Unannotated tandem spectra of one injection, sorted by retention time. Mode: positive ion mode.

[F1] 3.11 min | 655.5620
M/Z: 655.559 638.302 582.246 581.240 526.177 59.064
Height: 86 100 30 8 5 7

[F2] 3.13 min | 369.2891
M/Z: 369.289 352.323 324.327 59.064
Height: 100 1 11 1

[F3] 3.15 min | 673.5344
M/Z: 673.532 613.499 389.264 367.283 329.242
Height: 85 7 7 19 100

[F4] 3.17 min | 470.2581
M/Z: 470.261 453.390 453.318 453.300 453.282 435.386 435.288 429.307 417.373 389.381 371.352 327.290 323.216 309.252
Height: 100 4 3 5 2 28 16 4 16 3 2 38 4 4

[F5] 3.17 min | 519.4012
M/Z: 519.401 501.353 460.256 459.404 459.246 350.311 339.205 321.228 303.230 295.227 239.161 184.077 175.015 129.104
Height: 100 1 3 1 2 1 2 2 5 5 12 1 1 1

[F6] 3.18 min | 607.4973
M/Z: 607.496 431.393 323.226
Height: 100 3 78

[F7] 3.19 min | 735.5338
M/Z: 735.525 675.567 675.523 675.490 675.340 673.514 429.291 429.255 429.234 408.311 391.316 362.294 233.209 221.177
Height: 100 6 15 6 6 6 6 5 5 5 4 10 8 6

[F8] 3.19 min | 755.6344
M/Z: 755.626 711.518 695.506 695.475 695.367 667.512 635.503 411.244 365.145 329.245 268.176 219.177 184.079 59.062
Height: 94 16 100 21 24 10 24 52 8 7 7 21 7 10

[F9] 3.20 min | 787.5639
M/Z: 787.557 727.580 727.545 727.516 727.449 727.361 667.548 667.512 653.525 503.204 443.339 443.263 383.250 184.073
Height: 100 5 12 5 11 5 7 18 8 5 21 50 5 9

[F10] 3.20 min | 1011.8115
M/Z: 1011.814 951.826 951.699 951.625 951.574 727.535 727.454 727.362 667.518 620.495 607.514 575.377 574.363 309.215
Height: 77 9 46 59 18 22 11 11 100 15 10 4 5 10

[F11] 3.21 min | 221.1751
M/Z: 203.078 193.155 165.130 162.080 161.109 161.094 151.066 147.077 143.057 137.055 101.006 100.971 98.977 83.000
Height: 96 60 32 23 31 31 30 52 100 43 37 31 46 25

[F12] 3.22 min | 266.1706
M/Z: 266.172 249.133 248.155 231.122 224.182 224.136 183.189 183.113 181.104 146.056 137.067 124.073 123.049 106.070
Height: 100 6 3 9 9 3 2 3 3 3 3 3 3 2

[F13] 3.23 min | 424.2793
M/Z: 424.283 407.338 407.313 389.346 383.249 364.258 323.226 266.150 239.146 237.147 96.994 89.064
Height: 96 12 5 10 27 5 100 9 19 49 5 5

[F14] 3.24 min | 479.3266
M/Z: 479.328 461.374 443.369 443.324 419.352 415.368 323.227 217.112 89.116 88.113 88.080 59.063
Height: 100 9 5 2 3 2 5 2 14 47 3 23

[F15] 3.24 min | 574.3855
M/Z: 574.386 557.455 557.403 556.444 539.438 515.310 279.233 277.221 146.981 104.110
Height: 100 11 1 3 2 28 3 3 2 3

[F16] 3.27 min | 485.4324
M/Z: 485.430 468.412 467.356 450.400 444.255 432.394 425.316 425.281 384.250 324.229 323.224 100.113 88.113 59.065
Height: 100 2 2 3 5 4 2 3 7 15 8 36 2 3

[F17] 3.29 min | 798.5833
M/Z: 780.536 413.263 408.308 391.283 279.158 250.178 221.174 184.073 167.033 149.023
Height: 14 9 17 100 7 4 6 5 7 15

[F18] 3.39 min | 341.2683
M/Z: 341.270 324.302 324.163 296.295 267.265 233.027 229.142 228.092 165.066 117.019 102.096 99.009 84.080 59.065
Height: 94 20 13 19 38 23 38 16 14 100 14 73 14 23

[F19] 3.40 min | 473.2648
M/Z: 473.263 438.399 424.353 420.401 413.300 413.263 406.359 392.337 239.013 132.140 88.119 59.064
Height: 100 6 2 1 3 17 2 2 1 1 1 17

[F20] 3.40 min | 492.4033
M/Z: 492.402 475.361 475.299 457.357 419.234 391.269 363.174 307.110 251.043 149.024 102.128 100.111 59.066
Height: 100 6 66 7 34 11 42 20 14 8 80 3 4

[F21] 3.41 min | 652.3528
M/Z: 652.354 635.351 617.508 599.507 592.435 592.390 592.355 261.112 184.070 88.113
Height: 100 2 4 3 2 7 4 1 1 16

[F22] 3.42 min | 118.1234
M/Z: 118.124 101.121 100.115 86.098 74.062 72.084 59.075 58.068
Height: 84 11 6 100 5 22 6 28

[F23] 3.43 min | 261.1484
M/Z: 244.125 243.184 220.060 201.062 201.020 160.035 159.997 159.032 158.994 142.088 141.004 140.002 99.980 98.977
Height: 9 9 11 25 10 19 34 29 48 9 16 22 29 100

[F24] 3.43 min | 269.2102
M/Z: 269.208 252.189 252.149 251.198 223.207 215.175 210.170 210.097 159.121 151.115 137.092 119.092 88.114 83.089
Height: 100 22 13 67 12 10 17 10 8 15 10 11 11 9

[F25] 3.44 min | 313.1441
M/Z: 313.142 296.234 271.170 239.067 212.130 205.087 170.119 149.023 91.056
Height: 59 15 6 5 7 33 5 100 88

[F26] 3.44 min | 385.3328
M/Z: 385.334 368.359 368.277 367.340 367.267 332.358 325.232 201.174 121.108 102.092 89.115 88.118 88.112 59.064
Height: 100 22 3 2 3 2 2 2 2 3 2 4 3 9

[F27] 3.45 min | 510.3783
M/Z: 475.408 475.374 475.346 459.343 433.327 417.329 251.130 217.122 209.115 184.074 183.071 175.108 153.053 88.118
Height: 10 7 12 50 92 16 7 18 100 6 9 9 41 7

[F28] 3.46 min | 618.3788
M/Z: 618.375 601.489 573.329 531.294 531.272 531.245 441.315 88.113
Height: 100 1 2 2 3 3 2 20

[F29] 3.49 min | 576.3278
M/Z: 559.472 559.439 559.294 558.470 558.449 541.460 531.276 523.450 518.324 397.201 280.231 263.126 133.061 119.085
Height: 44 16 22 16 20 9 100 7 6 17 10 7 6 22

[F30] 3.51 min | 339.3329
M/Z: 339.337 321.305 321.234 298.305 257.260 256.971 222.184 219.017 214.252 212.147 171.018 158.997 109.069 98.979
Height: 100 2 3 4 11 4 3 7 6 3 3 6 3 5

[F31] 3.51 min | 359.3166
M/Z: 342.102 342.078 341.305 324.333 315.033 310.277 267.271 267.259 257.960 240.980 149.033 88.113 59.064 57.072
Height: 100 13 40 9 7 7 13 4 11 8 6 12 4 6

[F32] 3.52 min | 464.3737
M/Z: 464.376 447.288 447.099 446.374 429.370 429.089 343.017 341.018 223.062 179.104 165.090 147.067 88.113 74.098
Height: 100 10 16 4 31 48 3 29 5 4 41 4 4 62

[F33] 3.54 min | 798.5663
M/Z: 798.562 780.549 391.282 184.072
Height: 47 100 23 17

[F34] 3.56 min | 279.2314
M/Z: 279.227 219.091 219.052 205.087 201.045 173.050 159.032 158.996 149.023 121.028 98.976 88.113
Height: 20 10 27 10 79 8 43 54 100 5 78 17

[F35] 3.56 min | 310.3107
M/Z: 310.309 293.273 293.217 293.194 293.172 293.119 275.277 275.202 265.178 237.111 217.145 153.090 111.047 101.060
Height: 100 8 13 32 41 7 5 5 5 8 13 4 5 11

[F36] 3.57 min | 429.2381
M/Z: 429.241 412.386 412.348 412.237 394.383 383.332 376.365 369.011 362.315 205.123 184.067 165.090 132.137 88.110
Height: 100 6 3 3 10 11 6 4 4 2 2 20 16 2

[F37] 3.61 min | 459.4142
M/Z: 459.421 442.392 442.365 441.386 424.381 424.355 399.319 378.346 325.230 323.225 214.188 175.016 69.043 59.064
Height: 100 10 5 10 9 12 10 7 12 12 9 8 5 72

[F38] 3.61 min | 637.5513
M/Z: 637.546 601.427 581.269 581.238 580.302 577.319 555.325 525.203 525.182 524.197 393.088 393.075 59.063
Height: 100 13 10 25 2 3 3 2 5 6 2 2 15

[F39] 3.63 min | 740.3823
M/Z: 740.390 620.412 414.271 382.301 381.299 88.113
Height: 100 2 2 26 33 10

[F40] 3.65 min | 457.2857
M/Z: 457.286 408.344 401.222 397.285 345.164 345.146 337.240 323.226 59.064
Height: 100 3 30 21 7 3 17 66 3

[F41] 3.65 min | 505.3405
M/Z: 505.338 470.363 445.317 445.230 429.375 428.353 237.064 193.047 149.025 133.064 59.064
Height: 100 2 2 1 1 2 2 4 1 2 18

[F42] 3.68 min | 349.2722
M/Z: 349.271 332.202 332.175 331.949 314.921 314.281 296.913 286.897 265.162 254.900 183.063 165.075 114.070 88.118
Height: 100 5 2 3 3 4 2 3 5 3 2 1 2 2

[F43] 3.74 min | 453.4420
M/Z: 453.444 436.376 436.339 435.414 435.382 435.334 418.376 417.365 391.351 366.193 239.148 118.124 88.111 59.063
Height: 100 38 14 7 12 7 25 10 4 4 16 9 6 30

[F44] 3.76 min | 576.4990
M/Z: 576.495 559.470 541.462 523.448 279.232
Height: 90 100 14 9 40

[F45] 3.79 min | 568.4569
M/Z: 568.452 551.499 551.467 551.349 550.406 533.458 515.445 508.373 497.437 473.438 279.234 251.201 88.113 74.099
Height: 100 3 18 2 3 31 18 3 11 3 15 2 7 8

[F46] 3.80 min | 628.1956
M/Z: 628.194 611.167 593.156 445.119 429.087 371.101 355.069 341.017 297.081 281.050 266.998 223.062 207.031
Height: 72 6 8 30 15 100 82 17 7 17 15 24 4

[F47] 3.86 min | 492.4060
M/Z: 492.400 475.298 419.232 391.283 363.172 307.112 251.049 149.023 102.129 101.110
Height: 44 51 29 11 34 20 8 6 100 6

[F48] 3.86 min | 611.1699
M/Z: 593.157 552.335 523.026 419.242 371.105 371.089 363.173 356.070 355.069 266.998 223.062 222.091 221.081 73.047
Height: 54 52 34 20 100 29 38 14 50 8 44 22 22 17

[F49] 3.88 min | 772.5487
M/Z: 772.547 754.539 184.073
Height: 100 98 26

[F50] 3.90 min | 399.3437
M/Z: 399.340 382.374 382.333 381.330 381.301 364.325 338.971 312.324 299.160 256.967 199.072 101.102 88.113 59.064
Height: 100 6 9 11 4 6 9 4 33 4 15 4 41 7

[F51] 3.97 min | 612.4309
M/Z: 612.436 595.490 595.396 577.479 553.356 549.488 469.359 457.015 299.251 297.239 281.248 279.229 268.999 222.114
Height: 100 20 4 8 22 6 3 3 6 10 6 8 3 4

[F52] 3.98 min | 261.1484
M/Z: 226.191 220.017 201.070 201.025 200.053 200.019 160.037 159.997 159.031 158.995 141.005 140.002 99.980 98.977
Height: 13 24 28 12 12 21 62 66 30 28 33 42 41 100

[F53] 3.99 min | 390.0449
M/Z: 373.307 373.259 373.211 372.305 355.265 355.245 355.219 348.989 341.295 328.006 326.314 311.294 235.202 184.066
Height: 72 23 34 30 22 37 37 29 47 21 21 100 18 40

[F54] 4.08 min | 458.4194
M/Z: 458.422 88.114
Height: 82 100

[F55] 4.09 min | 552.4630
M/Z: 535.521 535.481 535.461 517.458 499.453 479.380 394.299 393.306 385.278 283.180 184.070 118.124 104.110 74.098
Height: 21 26 26 72 31 100 30 26 29 20 22 21 27 97

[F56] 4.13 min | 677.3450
M/Z: 677.346 641.445 619.399 617.440 617.396 617.180 616.177 599.428 579.527 543.361 59.064
Height: 100 1 2 6 2 14 1 1 2 1 7

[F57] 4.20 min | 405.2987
M/Z: 405.296 370.308 345.229 322.217 293.179 279.165 275.169 261.155 149.022 127.147 113.135 85.102 71.089 57.073
Height: 100 5 4 8 4 15 6 5 37 4 4 5 15 5

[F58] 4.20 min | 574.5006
M/Z: 574.498 557.470 539.465 521.466 521.442 465.432 437.435 419.426 401.417 241.213 227.205 163.148
Height: 44 100 21 8 9 36 76 32 6 4 5 5

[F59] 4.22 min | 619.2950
M/Z: 619.295 589.305 589.282 563.232 533.211 417.224 361.156 339.240 117.011 59.063
Height: 100 3 8 2 3 1 1 1 2 1

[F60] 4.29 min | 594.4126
M/Z: 594.411 577.485 577.389 559.472 541.462 523.455 495.463 443.306 307.213 281.251 279.226 263.237 261.221 119.086
Height: 94 43 100 44 58 29 6 5 5 9 13 13 4 20

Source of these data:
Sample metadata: run type: pooled QC
Study: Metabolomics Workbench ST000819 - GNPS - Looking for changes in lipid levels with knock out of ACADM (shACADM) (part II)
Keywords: Metabolomics Workbench, ST000819, MS analysis
